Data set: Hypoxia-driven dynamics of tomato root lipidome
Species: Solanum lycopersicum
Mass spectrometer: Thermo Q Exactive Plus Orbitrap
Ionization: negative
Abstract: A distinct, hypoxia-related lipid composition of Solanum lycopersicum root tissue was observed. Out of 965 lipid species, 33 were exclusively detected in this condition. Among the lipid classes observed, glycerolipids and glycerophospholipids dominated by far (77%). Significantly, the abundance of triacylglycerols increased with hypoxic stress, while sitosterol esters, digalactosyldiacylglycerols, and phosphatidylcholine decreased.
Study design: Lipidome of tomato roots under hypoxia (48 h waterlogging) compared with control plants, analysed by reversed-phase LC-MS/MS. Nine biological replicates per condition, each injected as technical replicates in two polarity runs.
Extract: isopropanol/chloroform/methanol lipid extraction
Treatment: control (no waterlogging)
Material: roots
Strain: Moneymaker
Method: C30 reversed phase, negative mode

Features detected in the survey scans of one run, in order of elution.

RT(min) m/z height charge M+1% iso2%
39.90 131.914 3.4e5 - - -
39.90 115.915 7.3e4 - - -
39.90 100.924 3.6e5 - - -
39.90 144.978 6.9e4 - - -
39.90 115.959 6.8e4 - - -
39.92 117.935 4.6e5 - - -
39.92 101.940 2.5e5 - - -
39.92 193.930 8.4e4 - - -
39.94 147.920 1.9e5 - - -
39.94 116.924 5.8e4 - - -
39.96 100.925 3.6e5 - - -
39.96 144.916 7.6e4 - - -
39.97 117.918 2.7e5 - - -
40.00 133.922 4.1e5 - - -
40.00 131.914 3.4e5 - - -
40.00 117.918 3.1e5 - - -
40.00 144.979 7.6e4 - - -
40.00 115.960 7.0e4 - - -
40.03 115.915 7.2e4 - - -
40.03 144.978 6.1e4 - - -
40.03 100.925 3.8e5 - - -
40.03 144.917 8.0e4 - - -
40.07 148.938 8.3e4 - - -
40.07 144.865 7.3e4 - - -
40.07 115.878 6.8e4 - - -
40.10 117.935 4.2e5 - - -
40.11 113.925 5.0e5 - - -
40.12 117.918 3.0e5 - - -
40.13 115.915 6.8e4 - - -
40.14 101.940 2.6e5 - - -
40.14 113.925 4.9e5 - - -
40.15 100.925 3.7e5 - - -
40.16 117.918 3.3e5 - - -
40.16 130.928 1.8e5 - - -
40.17 144.928 8.9e4 - - -
40.18 144.917 7.9e4 - - -
40.18 115.959 7.3e4 - - -
40.18 115.915 7.1e4 - - -
40.19 113.023 7.7e4 - - -
40.19 144.979 7.4e4 - - -
40.20 115.961 6.3e4 - - -
40.22 134.894 2.5e5 - - -
40.24 144.978 6.8e4 - - -
40.25 117.918 3.2e5 - - -
40.27 100.925 3.5e5 - - -
40.29 148.938 8.7e4 - - -
40.29 131.914 3.6e5 - - -
40.30 144.866 7.3e4 - - -
40.30 115.879 7.1e4 - - -
40.32 115.915 6.9e4 - - -
40.32 117.935 4.6e5 - - -
40.32 101.923 1.1e5 - - -
40.32 193.931 8.3e4 - - -
40.33 101.940 2.6e5 - - -
40.38 115.960 7.8e4 - - -
40.38 113.925 5.1e5 - - -
40.38 144.979 7.8e4 - - -
40.40 100.925 4.1e5 - - -
40.40 144.916 8.3e4 - - -
40.40 115.915 7.5e4 - - -
40.43 115.959 7.6e4 - - -
40.43 113.023 6.6e4 - - -
40.44 131.914 3.5e5 - - -
40.44 117.918 3.2e5 - - -
40.44 144.927 6.3e4 - - -
40.47 117.935 4.7e5 - - -
40.47 147.920 1.8e5 - - -
40.48 101.940 2.6e5 - - -
40.48 133.922 4.1e5 - - -
40.48 148.918 1.7e5 - - -
40.48 193.930 9.2e4 1 18 -
40.48 115.915 7.3e4 - - -
40.53 115.916 6.7e4 - - -
40.53 144.980 6.1e4 - - -
40.53 115.961 5.9e4 - - -
40.54 101.940 2.5e5 - - -
40.54 115.916 8.0e4 - - -
40.56 144.917 8.6e4 - - -
40.58 131.914 3.4e5 - - -
40.58 101.923 1.1e5 - - -
40.58 144.928 8.2e4 - - -
40.60 115.916 6.9e4 - - -
40.62 100.925 3.7e5 - - -
40.66 100.924 3.5e5 - - -
40.66 144.917 8.5e4 - - -
40.66 115.915 8.1e4 - - -
40.66 146.938 6.2e4 - - -
40.68 119.924 6.4e4 - - -
40.68 113.925 5.0e5 - - -
40.69 147.920 1.8e5 - - -
40.70 100.925 3.4e5 - - -
40.72 144.865 7.2e4 - - -
40.73 115.879 7.2e4 - - -
40.73 115.915 7.2e4 - - -
40.76 113.925 5.0e5 - - -
40.76 101.923 1.0e5 - - -
40.76 144.916 7.4e4 - - -
40.77 119.924 6.2e4 - - -
40.80 147.920 1.9e5 - - -
40.80 148.938 1.0e5 - - -
40.80 115.915 7.7e4 - - -
40.82 131.914 3.6e5 - - -
40.83 113.023 5.9e4 - - -
40.86 144.866 7.5e4 - - -
40.87 133.922 3.9e5 - - -
40.87 148.938 9.0e4 - - -
40.88 100.925 3.5e5 - - -
40.88 117.918 3.0e5 - - -
40.88 144.917 8.5e4 - - -
40.88 115.916 6.9e4 - - -
40.89 115.879 7.1e4 - - -
40.92 131.914 3.7e5 - - -
40.93 147.920 1.8e5 - - -
40.93 146.938 5.8e4 - - -
40.93 133.922 3.8e5 - - -
40.96 117.918 2.9e5 - - -
